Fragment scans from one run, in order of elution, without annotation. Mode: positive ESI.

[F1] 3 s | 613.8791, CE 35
521.395(1.00)

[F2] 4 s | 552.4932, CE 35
410.307(1.00);533.641(0.92);535.144(0.78)

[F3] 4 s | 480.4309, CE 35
466.778(1.00)

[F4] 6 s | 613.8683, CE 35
531.329(1.00);605.356(0.68);230.207(0.62)

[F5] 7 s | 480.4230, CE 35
464.459(1.00);461.722(0.76);242.442(0.49)

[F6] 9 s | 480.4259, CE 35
462.360(1.00);422.184(0.60);424.435(0.32)

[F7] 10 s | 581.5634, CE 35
454.053(1.00);424.157(0.47)

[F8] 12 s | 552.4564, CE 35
552.036(1.00)

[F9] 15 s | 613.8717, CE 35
511.877(1.00);397.264(0.94);318.166(0.70);480.374(0.61)

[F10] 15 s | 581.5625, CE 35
537.384(1.00);466.520(0.88);572.149(0.76);563.565(0.71)

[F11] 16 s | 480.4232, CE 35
444.029(1.00)

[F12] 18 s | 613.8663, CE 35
584.530(1.00);596.311(0.66)

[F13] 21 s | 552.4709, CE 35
522.191(1.00)

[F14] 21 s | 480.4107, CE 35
478.829(1.00)

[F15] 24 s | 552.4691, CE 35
535.270(1.00);413.920(0.29)

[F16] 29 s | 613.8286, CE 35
596.331(1.00)

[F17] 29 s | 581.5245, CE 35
250.977(1.00)

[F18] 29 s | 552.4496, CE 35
524.656(1.00);506.453(0.91)

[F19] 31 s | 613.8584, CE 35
595.513(1.00)

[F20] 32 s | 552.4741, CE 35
529.724(1.00)

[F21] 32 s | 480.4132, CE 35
462.327(1.00);439.531(0.63);451.776(0.37);366.008(0.31);457.933(0.31);368.288(0.31)

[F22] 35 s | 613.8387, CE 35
567.195(1.00);575.470(1.00);569.641(0.88);567.966(0.65);583.058(0.43);576.113(0.43);609.165(0.40)

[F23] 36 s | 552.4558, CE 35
543.793(1.00);487.883(0.77);534.215(0.74);506.102(0.51);506.852(0.36);543.170(0.36);531.865(0.36);460.074(0.33);399.114(0.31);462.792(0.31)

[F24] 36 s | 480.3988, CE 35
435.859(1.00);420.794(0.81);464.952(0.65);390.017(0.56);437.118(0.49);462.115(0.44);337.302(0.39);449.979(0.35);471.680(0.29);394.872(0.23)

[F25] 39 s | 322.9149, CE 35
304.800(1.00);279.125(0.20);277.011(0.13);280.988(0.07);308.087(0.07);313.873(0.06);263.932(0.06);318.110(0.04);262.075(0.04);320.310(0.03)

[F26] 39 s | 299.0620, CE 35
280.975(1.00);255.022(0.26);253.003(0.25);283.092(0.18);270.886(0.17);290.029(0.15);256.905(0.14);239.066(0.10);282.022(0.09);224.862(0.09)

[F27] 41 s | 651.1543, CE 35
519.307(1.00);271.198(0.95);631.300(0.18);607.704(0.16);581.754(0.15);600.940(0.15);637.938(0.14);635.571(0.13);627.635(0.11);577.341(0.10)

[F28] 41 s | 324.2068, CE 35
268.222(1.00);180.013(0.10);149.047(0.09);212.116(0.08)

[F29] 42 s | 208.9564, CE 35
122.711(1.00)

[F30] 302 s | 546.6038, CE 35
534.998(1.00);523.236(0.56);505.136(0.55);529.505(0.40);351.179(0.37);536.669(0.36);528.287(0.34);502.859(0.34);505.879(0.33);486.883(0.32)

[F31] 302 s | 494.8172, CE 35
453.778(1.00);471.000(0.18);365.199(0.09);199.233(0.07);297.325(0.06);437.289(0.06);471.903(0.05);477.200(0.05);472.961(0.05);467.461(0.04)

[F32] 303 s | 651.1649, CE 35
271.123(1.00);519.261(0.65);565.144(0.08);501.262(0.07);474.936(0.06);633.224(0.04);607.080(0.03);195.187(0.02);433.222(0.02)

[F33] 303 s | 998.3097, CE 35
975.998(1.00);925.125(0.36)

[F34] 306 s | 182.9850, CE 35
141.833(1.00);165.038(0.03)

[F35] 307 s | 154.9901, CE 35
137.018(1.00);110.875(0.71);109.103(0.52);96.926(0.52);126.984(0.47);92.882(0.38);134.127(0.30);98.969(0.17);138.159(0.17);136.037(0.17)

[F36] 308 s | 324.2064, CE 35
268.150(1.00);212.123(0.03)

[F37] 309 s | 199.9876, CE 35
158.889(1.00);182.095(0.04)

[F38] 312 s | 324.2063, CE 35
268.090(1.00);212.155(0.03)

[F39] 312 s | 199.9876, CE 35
158.925(1.00);182.070(0.04)

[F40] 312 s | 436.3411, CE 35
391.139(1.00);389.919(0.09);395.158(0.05);261.020(0.03);148.859(0.02);419.280(0.02);418.260(0.02)

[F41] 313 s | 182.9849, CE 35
141.851(1.00);165.002(0.03)

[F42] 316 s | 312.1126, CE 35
270.894(1.00);294.177(0.25);291.836(0.20);268.821(0.06);303.087(0.06);281.935(0.05);214.133(0.05);196.924(0.04);255.831(0.04);253.167(0.04)

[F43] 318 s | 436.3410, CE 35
391.072(1.00);418.346(0.02)

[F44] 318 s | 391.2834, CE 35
148.984(1.00);280.040(0.58);149.934(0.51);167.131(0.26);371.185(0.24);374.087(0.18);278.980(0.17);351.148(0.15);167.908(0.10);306.704(0.06)

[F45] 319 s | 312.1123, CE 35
270.801(1.00);266.105(0.30);293.718(0.29);284.268(0.16);110.934(0.05);193.124(0.05);215.203(0.05);222.838(0.05);231.743(0.05);153.866(0.05)

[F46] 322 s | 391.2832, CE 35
148.995(1.00);149.925(0.36);279.794(0.14);351.195(0.12);345.682(0.12);375.238(0.09);302.856(0.06);385.907(0.04);328.297(0.04);333.303(0.03)

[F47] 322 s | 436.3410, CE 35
392.064(1.00);391.146(0.47);419.165(0.12);279.847(0.07);255.249(0.07);396.167(0.06);148.959(0.06);291.025(0.06);285.114(0.05);392.683(0.03)

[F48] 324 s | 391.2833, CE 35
149.053(1.00);149.993(0.86);280.042(0.25);375.296(0.24);167.063(0.15);347.130(0.13);351.261(0.13);373.072(0.08);292.163(0.07);278.698(0.05)

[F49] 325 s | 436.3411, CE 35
391.725(1.00);392.398(0.77);396.233(0.09);417.106(0.08);425.814(0.07);233.029(0.07);414.121(0.07);419.214(0.03)

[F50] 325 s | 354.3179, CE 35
313.178(1.00);331.122(0.54);295.274(0.09);336.277(0.05);337.203(0.04);199.187(0.03)

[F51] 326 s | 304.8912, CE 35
263.980(1.00);258.859(0.80);281.757(0.21);263.208(0.16);203.071(0.14);276.757(0.10);287.189(0.07);286.335(0.06);245.979(0.03)

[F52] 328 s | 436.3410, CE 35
392.224(1.00);396.273(0.10);158.948(0.06);393.028(0.06);407.657(0.06);283.304(0.05)

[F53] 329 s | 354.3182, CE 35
313.283(1.00);326.402(0.62);331.121(0.44);336.151(0.05);295.361(0.04);342.185(0.02);239.229(0.02);183.962(0.02)

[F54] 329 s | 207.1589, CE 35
150.950(1.00);133.019(0.45);189.048(0.41);145.041(0.33);88.956(0.22);160.916(0.07);165.936(0.05);178.928(0.04);119.087(0.02)

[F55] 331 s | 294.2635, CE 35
249.053(1.00);253.058(0.14);276.082(0.09);266.274(0.04);173.122(0.03);271.165(0.03);253.893(0.02);264.077(0.02)

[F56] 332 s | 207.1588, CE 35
151.019(1.00);133.022(0.59);145.050(0.27);189.014(0.24);88.921(0.20);161.011(0.06);165.990(0.03);147.061(0.03)

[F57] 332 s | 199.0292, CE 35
96.896(1.00);82.974(0.93);111.002(0.63);68.923(0.49);94.973(0.48);106.921(0.46);157.953(0.40);121.036(0.39);80.950(0.36);92.967(0.33)

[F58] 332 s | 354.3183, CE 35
313.311(1.00);331.126(0.36);336.091(0.03);333.730(0.03);128.973(0.03);178.998(0.02);111.068(0.02);307.995(0.02)

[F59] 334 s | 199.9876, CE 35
158.924(1.00);181.994(0.03);176.940(0.02)

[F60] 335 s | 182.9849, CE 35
141.828(1.00);165.024(0.03)

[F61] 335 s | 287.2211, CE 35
202.985(1.00);269.274(0.56);245.950(0.52);225.013(0.20);227.214(0.15);268.320(0.13);229.242(0.12);201.966(0.11);157.143(0.11);266.940(0.07)

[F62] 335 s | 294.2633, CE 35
249.109(1.00);252.781(0.19);253.875(0.10);276.158(0.06);230.986(0.02);270.874(0.02)

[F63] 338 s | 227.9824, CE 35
186.932(1.00);210.014(0.04)

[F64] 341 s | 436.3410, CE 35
391.097(1.00);149.088(0.02);261.150(0.02);424.451(0.02)

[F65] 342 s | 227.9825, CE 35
186.939(1.00);209.150(0.02)

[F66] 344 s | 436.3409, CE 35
391.134(1.00)

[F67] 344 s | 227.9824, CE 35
186.858(1.00)

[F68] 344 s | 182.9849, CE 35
165.046(1.00);146.998(0.49);159.834(0.43);104.864(0.28);138.965(0.14);129.037(0.11);127.022(0.07);137.053(0.06);155.119(0.05);86.895(0.03)

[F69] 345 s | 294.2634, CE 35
249.124(1.00);252.991(0.15);276.029(0.05);253.898(0.04);258.086(0.03);270.895(0.03);284.967(0.03)

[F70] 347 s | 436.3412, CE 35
391.034(1.00);279.062(0.03)

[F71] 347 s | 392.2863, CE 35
148.945(1.00);149.974(0.52);280.062(0.38);166.972(0.31);375.036(0.15);279.350(0.13);302.851(0.07);184.940(0.07);382.420(0.06);351.373(0.05)

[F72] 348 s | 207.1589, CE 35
151.057(1.00);132.964(0.45);189.015(0.27);145.063(0.25);88.949(0.20);161.051(0.07);178.987(0.05);129.048(0.03);118.962(0.03);122.957(0.02)

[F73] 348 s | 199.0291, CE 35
82.950(1.00);96.914(0.82);121.041(0.57);106.948(0.47);68.945(0.45);111.045(0.43);93.033(0.42);94.984(0.42);180.974(0.41);80.955(0.40)

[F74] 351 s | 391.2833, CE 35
148.976(1.00);374.146(0.46);149.945(0.25);351.015(0.19);346.039(0.19);168.051(0.10);335.366(0.10);356.414(0.09);375.169(0.09);278.931(0.06)

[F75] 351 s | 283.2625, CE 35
265.186(1.00);133.042(0.47);177.085(0.36);247.257(0.26);88.885(0.24);241.811(0.22);135.012(0.20);266.929(0.18);149.096(0.12);237.085(0.09)

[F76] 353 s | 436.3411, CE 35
392.094(1.00);391.174(0.28);432.212(0.09);261.280(0.06);427.838(0.04);148.954(0.03)

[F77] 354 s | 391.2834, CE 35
148.928(1.00);150.050(0.37);280.187(0.18);347.033(0.16);167.015(0.13);309.918(0.09);348.885(0.06);327.088(0.05);121.100(0.05);303.194(0.04)

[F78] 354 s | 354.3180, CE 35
313.239(1.00);331.208(0.58);335.923(0.07);295.319(0.06);345.426(0.03);303.894(0.02)

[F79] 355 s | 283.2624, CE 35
265.304(1.00);133.006(0.41);177.138(0.19);194.984(0.19);241.735(0.19);149.110(0.15);121.111(0.14);239.108(0.13);123.104(0.13);165.078(0.11)

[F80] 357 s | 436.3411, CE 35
392.080(1.00);391.108(0.35);283.154(0.03);375.030(0.03);408.503(0.03);313.037(0.03);332.068(0.02)

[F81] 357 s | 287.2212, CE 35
203.078(1.00);246.052(0.52);269.202(0.43);268.156(0.31);244.993(0.15);273.765(0.11);223.095(0.09);154.104(0.09);225.021(0.08);202.147(0.06)

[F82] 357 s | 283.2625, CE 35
265.216(1.00);247.199(0.38);177.025(0.37);132.922(0.29);241.914(0.16);149.182(0.16);267.021(0.15);241.186(0.14);88.863(0.11);94.934(0.07)

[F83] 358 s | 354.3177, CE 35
313.236(1.00);331.230(0.36);295.297(0.09);309.118(0.04);336.191(0.03);158.929(0.03);266.997(0.02);282.891(0.02)

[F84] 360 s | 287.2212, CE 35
203.118(1.00);269.292(0.80);246.067(0.56);240.999(0.31);225.026(0.21);259.225(0.15);202.154(0.15);226.285(0.12);216.950(0.10);214.885(0.07)

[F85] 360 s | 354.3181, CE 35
313.288(1.00);331.134(0.73);295.293(0.10);234.200(0.03);225.881(0.02)

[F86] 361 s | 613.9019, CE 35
585.953(1.00)

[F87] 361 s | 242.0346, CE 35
200.915(1.00);224.055(0.26);218.790(0.21);171.163(0.15);109.046(0.10);94.981(0.07);197.114(0.07);195.894(0.06);136.882(0.06);113.087(0.05)

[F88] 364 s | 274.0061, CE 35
232.763(1.00);138.970(0.76);256.050(0.71);257.032(0.59);211.261(0.56);250.919(0.32);199.018(0.32);245.234(0.32);143.866(0.32);250.202(0.26)

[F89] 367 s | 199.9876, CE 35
158.911(1.00);182.087(0.03)

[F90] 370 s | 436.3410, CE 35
391.112(1.00)

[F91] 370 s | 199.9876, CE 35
158.832(1.00);181.991(0.03)

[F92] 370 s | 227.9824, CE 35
186.920(1.00);210.074(0.03);209.178(0.03)

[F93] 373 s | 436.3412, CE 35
391.086(1.00)

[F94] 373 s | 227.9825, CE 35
186.877(1.00);209.072(0.02);210.060(0.02)

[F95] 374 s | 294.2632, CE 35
249.115(1.00);252.852(0.10);275.942(0.06);253.812(0.04)

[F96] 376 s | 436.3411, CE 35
391.166(1.00);418.159(0.04);149.063(0.03)

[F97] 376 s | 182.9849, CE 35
141.828(1.00);165.049(0.04)

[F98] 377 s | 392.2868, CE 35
148.966(1.00);150.094(0.40);168.098(0.20);166.904(0.14);374.355(0.13);383.247(0.11);350.754(0.09);348.970(0.07);280.085(0.07);352.788(0.07)

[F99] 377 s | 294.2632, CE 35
249.063(1.00);276.161(0.09);252.796(0.08);253.862(0.04);271.042(0.03);173.036(0.02)

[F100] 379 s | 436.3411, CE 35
392.264(1.00);419.693(0.15);414.197(0.05);206.996(0.03);396.140(0.03);407.879(0.03);149.197(0.02)

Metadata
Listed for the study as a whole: Petroselinum crispum, blank sample
Mass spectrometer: LTQ-FT (Thermo Fisher Scientific)
This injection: cultivar: Paramount; organism: Petroselinum crispum; treatment: cultivation shelf grown, 15N labeled; tissue: shoot
Data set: LC-MS analysis of parsley
